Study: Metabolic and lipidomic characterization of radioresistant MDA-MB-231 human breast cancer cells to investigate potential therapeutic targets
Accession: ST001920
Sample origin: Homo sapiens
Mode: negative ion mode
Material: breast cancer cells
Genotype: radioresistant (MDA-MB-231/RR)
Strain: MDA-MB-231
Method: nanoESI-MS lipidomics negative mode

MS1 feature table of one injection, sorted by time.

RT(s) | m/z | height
108 | 742.5 | 2.7e3
108 | 635.1 | 3.4e3
108 | 641.1 | 2.8e3
108 | 807.3 | 6.6e3
108 | 835.5 | 4.7e3
108 | 539.4 | 4.3e3
108 | 1040.6 | 3.8e3
108 | 745.6 | 3.0e3
108 | 1012.4 | 3.0e3
108 | 693.6 | 2.8e3
108 | 820.4 | 2.7e3
108 | 1088.8 | 2.7e3
108 | 588.3 | 5.1e3
108 | 1066.7 | 3.7e3
108 | 783.6 | 3.6e3
108 | 580.3 | 3.5e3
108 | 751.5 | 3.1e3
108 | 614.0 | 5.3e3
108 | 844.5 | 3.4e3
108 | 626.2 | 2.9e3
108 | 556.1 | 2.7e3
108 | 764.5 | 3.0e3
108 | 716.6 | 2.9e3
108 | 639.0 | 2.9e3
108 | 600.1 | 3.6e3
108 | 1012.4 | 3.2e3
108 | 861.6 | 3.1e3
108 | 720.5 | 2.8e3
108 | 759.7 | 7.2e3
108 | 888.6 | 3.5e3
108 | 617.0 | 3.4e3
108 | 1066.3 | 3.4e3
108 | 1088.5 | 2.9e3
108 | 599.4 | 2.8e3
109 | 886.7 | 7.0e3
109 | 577.7 | 4.9e3
109 | 617.9 | 3.2e3
109 | 773.6 | 2.7e3
109 | 808.6 | 6.1e3
109 | 550.2 | 4.8e3
109 | 612.8 | 6.5e3
109 | 538.2 | 6.3e3
109 | 719.6 | 4.2e3
109 | 614.2 | 3.9e3
109 | 1038.7 | 3.0e3
109 | 1039.1 | 2.8e3
109 | 837.5 | 2.8e3
109 | 508.6 | 2.8e3
109 | 790.6 | 5.8e3
109 | 809.9 | 3.8e3
109 | 832.3 | 3.6e3
109 | 631.9 | 3.3e3
109 | 831.9 | 3.0e3
109 | 1037.7 | 2.8e3
109 | 718.5 | 5.9e3
109 | 534.4 | 5.4e3
109 | 596.5 | 5.3e3
109 | 722.6 | 3.7e3
109 | 624.2 | 3.1e3
109 | 633.2 | 3.0e3
109 | 609.7 | 6.2e3
109 | 748.5 | 5.9e3
109 | 579.4 | 4.2e3
109 | 805.6 | 3.8e3
109 | 810.0 | 3.7e3
109 | 721.5 | 3.6e3
109 | 831.6 | 3.2e3
110 | 560.8 | 7.3e3
110 | 539.3 | 5.4e3
110 | 595.4 | 5.3e3
110 | 758.7 | 3.9e3
110 | 557.0 | 5.7e3
110 | 509.1 | 5.7e3
110 | 630.3 | 3.6e3
110 | 591.0 | 3.6e3
110 | 1064.9 | 3.0e3
110 | 611.3 | 6.9e3
110 | 784.2 | 4.2e3
110 | 1014.4 | 3.4e3
110 | 1062.7 | 3.3e3
110 | 818.5 | 5.9e3
110 | 538.4 | 5.1e3
110 | 598.3 | 4.0e3
110 | 508.3 | 3.1e3
110 | 635.0 | 3.0e3
110 | 642.2 | 2.8e3
110 | 539.8 | 2.7e3
110 | 608.7 | 6.9e3
110 | 583.7 | 6.8e3
110 | 863.6 | 5.7e3
110 | 722.8 | 2.8e3
110 | 783.9 | 4.6e3
110 | 540.4 | 4.5e3
110 | 834.8 | 4.4e3
110 | 595.7 | 3.9e3
110 | 766.6 | 3.7e3
110 | 764.5 | 3.4e3
110 | 833.7 | 3.0e3
110 | 1063.2 | 2.9e3
110 | 1060.6 | 2.8e3
110 | 790.4 | 5.6e3
110 | 719.6 | 4.4e3
110 | 594.9 | 3.7e3
110 | 774.5 | 3.7e3
110 | 820.4 | 2.9e3
110 | 818.1 | 4.2e3
110 | 834.4 | 3.9e3
110 | 599.6 | 3.5e3
110 | 666.1 | 3.2e3
111 | 596.4 | 5.0e3
111 | 722.5 | 4.0e3
111 | 590.4 | 3.8e3
111 | 508.6 | 3.7e3
111 | 884.6 | 3.1e3
111 | 557.4 | 3.0e3
111 | 1061.8 | 2.9e3
111 | 507.0 | 2.8e3
111 | 774.7 | 2.7e3
111 | 578.1 | 6.8e3
111 | 612.0 | 6.6e3
111 | 592.2 | 5.2e3
111 | 775.6 | 4.6e3
111 | 550.1 | 4.3e3
111 | 791.4 | 3.4e3
111 | 568.2 | 5.0e3
111 | 576.1 | 4.5e3
111 | 784.1 | 4.3e3
111 | 591.3 | 4.0e3
111 | 791.6 | 3.0e3
111 | 761.5 | 6.7e3
111 | 551.3 | 3.8e3
111 | 567.7 | 3.4e3
111 | 773.6 | 3.2e3
111 | 641.2 | 3.1e3
111 | 634.9 | 3.0e3
111 | 1040.6 | 4.5e3
111 | 718.6 | 6.1e3
111 | 808.3 | 6.0e3
111 | 557.9 | 3.7e3
111 | 639.2 | 3.0e3
111 | 746.6 | 2.9e3
111 | 766.9 | 2.9e3
111 | 1042.4 | 2.8e3
111 | 883.6 | 2.8e3
111 | 1040.4 | 4.4e3
111 | 598.2 | 3.9e3
111 | 766.5 | 3.8e3
111 | 864.6 | 3.7e3
111 | 750.5 | 4.5e3
111 | 596.4 | 4.4e3
111 | 762.4 | 4.0e3
111 | 614.2 | 3.9e3
111 | 666.2 | 3.0e3
111 | 577.3 | 2.7e3
112 | 810.5 | 4.2e3
112 | 861.5 | 3.8e3
112 | 836.7 | 3.0e3
112 | 636.0 | 2.7e3
112 | 886.6 | 6.6e3
112 | 616.4 | 6.3e3
112 | 511.3 | 4.5e3
112 | 576.0 | 4.3e3
112 | 581.2 | 4.1e3
112 | 593.1 | 3.8e3
112 | 641.1 | 3.3e3
112 | 1063.7 | 3.0e3
112 | 577.6 | 3.0e3
112 | 599.1 | 2.9e3
112 | 748.6 | 6.3e3
112 | 887.6 | 6.3e3
112 | 587.6 | 4.7e3
112 | 721.6 | 3.3e3
112 | 763.6 | 2.8e3
112 | 578.9 | 2.8e3
112 | 1042.0 | 2.8e3
112 | 819.5 | 5.1e3
112 | 1064.4 | 3.2e3
112 | 809.5 | 3.2e3
112 | 636.9 | 2.8e3
112 | 509.1 | 5.9e3
112 | 606.6 | 5.4e3
112 | 818.6 | 5.0e3
112 | 1064.5 | 3.4e3
112 | 1038.7 | 2.8e3
112 | 804.4 | 2.8e3
112 | 1065.9 | 2.7e3
112 | 569.2 | 2.7e3
112 | 640.4 | 2.7e3
112 | 606.9 | 6.8e3
112 | 613.3 | 4.6e3
112 | 864.6 | 2.8e3
112 | 575.4 | 2.7e3
112 | 807.6 | 6.9e3
112 | 539.3 | 5.7e3
112 | 567.3 | 4.4e3
112 | 552.2 | 3.9e3
112 | 588.5 | 3.9e3
112 | 1029.6 | 2.7e3
112 | 1060.6 | 2.7e3
112 | 538.4 | 4.7e3
112 | 540.2 | 3.6e3
112 | 597.5 | 3.5e3
112 | 1040.0 | 3.3e3
112 | 641.9 | 2.9e3
112 | 1041.7 | 2.7e3
113 | 886.9 | 3.9e3
113 | 791.4 | 3.2e3
113 | 553.1 | 3.0e3
113 | 775.5 | 4.0e3
113 | 766.6 | 3.4e3
113 | 1087.3 | 3.0e3
113 | 619.1 | 2.8e3
113 | 693.5 | 2.7e3
113 | 833.2 | 2.7e3
113 | 613.0 | 6.2e3
113 | 596.2 | 6.0e3
113 | 538.7 | 5.4e3
113 | 747.2 | 5.2e3
113 | 613.8 | 5.1e3
113 | 615.8 | 5.0e3
113 | 806.6 | 4.6e3
113 | 745.5 | 3.9e3
113 | 812.4 | 3.3e3
113 | 635.1 | 3.0e3
113 | 605.0 | 2.9e3
113 | 774.8 | 2.8e3
113 | 1058.3 | 2.8e3
113 | 1069.4 | 2.7e3
113 | 718.6 | 6.0e3
113 | 863.6 | 4.6e3
113 | 811.6 | 3.1e3
113 | 617.4 | 2.8e3
113 | 784.2 | 4.2e3
113 | 833.5 | 4.1e3
113 | 577.4 | 4.0e3
113 | 601.1 | 3.2e3
113 | 583.7 | 5.9e3
113 | 761.8 | 4.4e3
113 | 1066.8 | 4.2e3
113 | 888.7 | 3.2e3
113 | 534.2 | 4.4e3
113 | 511.4 | 3.9e3
113 | 762.6 | 3.7e3
113 | 746.7 | 3.4e3
113 | 533.7 | 2.8e3
113 | 865.6 | 2.7e3
114 | 560.7 | 6.5e3
114 | 616.2 | 6.0e3
114 | 721.6 | 3.7e3
114 | 834.4 | 3.9e3
114 | 844.4 | 3.2e3
114 | 624.2 | 2.9e3
114 | 883.6 | 2.7e3
114 | 759.6 | 5.8e3
114 | 748.7 | 5.5e3
114 | 587.9 | 5.5e3
114 | 595.4 | 5.0e3
114 | 835.6 | 4.8e3
114 | 550.0 | 4.5e3
114 | 567.4 | 4.6e3
114 | 557.2 | 4.6e3
114 | 804.8 | 2.7e3
114 | 507.1 | 2.7e3
114 | 583.3 | 6.7e3
114 | 831.6 | 4.3e3
114 | 806.3 | 4.2e3
114 | 1039.4 | 3.3e3
114 | 831.9 | 3.1e3
114 | 598.9 | 2.8e3
114 | 744.6 | 3.7e3
114 | 592.5 | 3.7e3
114 | 746.4 | 2.8e3
114 | 556.1 | 3.0e3
114 | 1068.7 | 2.8e3
114 | 1069.4 | 2.7e3
114 | 1014.7 | 2.7e3
115 | 747.7 | 6.6e3
115 | 590.3 | 5.0e3
115 | 606.4 | 4.7e3
115 | 719.5 | 4.5e3
115 | 550.7 | 3.2e3
115 | 718.6 | 5.7e3
115 | 581.1 | 3.5e3
115 | 1085.8 | 2.9e3
115 | 636.9 | 2.7e3
115 | 539.0 | 6.2e3
115 | 557.2 | 4.2e3
115 | 776.6 | 4.2e3
115 | 615.0 | 3.8e3
115 | 632.8 | 3.7e3
115 | 1088.5 | 2.9e3
115 | 618.1 | 2.8e3
115 | 778.5 | 3.1e3
115 | 804.5 | 2.9e3
115 | 1086.1 | 2.8e3
115 | 1063.7 | 2.7e3
115 | 637.1 | 2.7e3
115 | 818.4 | 6.5e3
115 | 596.0 | 5.4e3
115 | 863.7 | 4.7e3
115 | 1065.5 | 4.6e3
115 | 534.4 | 4.2e3
115 | 865.5 | 2.8e3
115 | 591.2 | 4.2e3
115 | 1043.6 | 2.9e3
115 | 632.4 | 4.6e3
115 | 549.6 | 2.7e3
116 | 1040.2 | 3.5e3
116 | 1064.6 | 2.8e3
116 | 580.4 | 5.0e3
116 | 590.2 | 4.3e3
116 | 757.6 | 3.6e3
116 | 816.3 | 3.1e3
116 | 1086.5 | 2.9e3
116 | 887.6 | 6.0e3
116 | 588.8 | 4.2e3
116 | 836.6 | 3.5e3
116 | 1039.0 | 2.8e3
116 | 577.1 | 3.9e3
116 | 568.3 | 4.8e3
116 | 805.7 | 3.1e3
116 | 551.7 | 2.9e3
116 | 783.3 | 3.3e3
116 | 764.5 | 3.1e3
116 | 721.6 | 3.1e3
116 | 615.7 | 4.8e3
116 | 551.1 | 3.6e3
116 | 641.3 | 2.8e3
117 | 863.6 | 4.2e3
117 | 834.5 | 3.8e3
117 | 888.6 | 3.8e3
117 | 1061.4 | 2.9e3
117 | 772.6 | 2.8e3
117 | 640.4 | 2.8e3
117 | 539.2 | 6.3e3
117 | 789.6 | 6.1e3
117 | 616.2 | 5.7e3
117 | 594.8 | 5.0e3
117 | 579.2 | 4.2e3
117 | 534.2 | 3.1e3
117 | 1037.9 | 2.9e3
117 | 1089.6 | 2.8e3
117 | 774.8 | 2.8e3
117 | 575.7 | 3.4e3
117 | 661.2 | 2.7e3
117 | 718.6 | 6.2e3
117 | 509.2 | 5.6e3
117 | 835.2 | 3.4e3
117 | 589.1 | 3.8e3
117 | 832.8 | 3.0e3
117 | 617.2 | 2.8e3
117 | 863.3 | 2.8e3
117 | 775.3 | 2.7e3
117 | 612.2 | 6.9e3
117 | 805.5 | 4.3e3
117 | 537.8 | 3.8e3
118 | 759.9 | 6.9e3
118 | 809.5 | 4.5e3
118 | 559.7 | 4.0e3
118 | 746.6 | 3.2e3
118 | 600.4 | 2.9e3
118 | 834.1 | 2.8e3
118 | 556.1 | 2.7e3
118 | 594.7 | 4.9e3
118 | 747.4 | 6.4e3
118 | 606.8 | 6.4e3
118 | 744.6 | 3.1e3
118 | 693.6 | 3.1e3
118 | 596.4 | 5.2e3
118 | 1066.5 | 4.0e3
118 | 818.7 | 3.9e3
118 | 533.2 | 3.3e3
118 | 621.3 | 2.7e3
118 | 748.5 | 6.4e3
118 | 1041.2 | 2.7e3
118 | 789.1 | 5.8e3
118 | 718.6 | 5.2e3
118 | 593.4 | 3.9e3
118 | 630.0 | 2.9e3
119 | 587.6 | 4.9e3
